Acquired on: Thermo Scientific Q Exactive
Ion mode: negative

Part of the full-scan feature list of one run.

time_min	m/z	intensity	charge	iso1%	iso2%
7.34	189.041	1.4e7	1	8	1
7.36	103.040	5.8e6	-	-	-
7.57	218.103	1.7e7	1	10	1
7.57	281.099	4.1e6	-	-	-
7.57	254.080	2.5e6	-	-	-
7.74	217.003	4.5e6	-	-	-
7.87	128.035	6.1e6	1	6	-
7.89	121.030	2.6e6	1	9	-
7.90	237.092	1.3e7	1	9	4
7.90	337.045	2.4e6	1	10	3
7.90	159.066	2.1e6	1	9	-
7.90	165.019	2.4e6	1	9	-
7.91	117.019	2.0e6	1	5	-
7.92	134.895	6.4e6	-	-	-
7.94	136.892	1.9e6	-	-	-
7.95	94.981	4.3e6	-	-	-
8.17	131.035	4.0e6	-	-	-
8.54	203.083	9.4e6	1	12	1
8.67	164.072	5.4e7	1	10	-
8.99	130.040	1.9e6	1	7	-
9.01	130.134	1.9e6	-	-	-
9.04	131.091	9.6e6	-	-	-
9.06	130.087	1.4e8	-	-	-
9.08	212.091	2.7e6	-	-	-
9.09	130.039	1.8e6	-	-	-
9.14	130.040	1.9e6	1	7	-
9.17	130.134	1.8e6	1	7	-
9.19	130.040	1.8e6	-	-	-
9.58	146.966	6.5e6	-	-	-
9.58	125.900	5.7e6	-	-	-
9.58	132.868	2.8e6	-	-	-
9.58	134.865	2.2e6	-	-	-
9.72	105.989	2.0e6	-	-	-
9.72	141.017	2.9e7	1	5	-
9.84	217.003	6.8e6	1	7	-
9.93	128.035	3.0e6	1	6	-
9.98	237.092	1.3e7	1	9	4
9.98	99.006	1.9e6	1	2	-
10.00	305.045	5.6e6	-	-	-
10.00	165.019	3.9e6	1	8	8
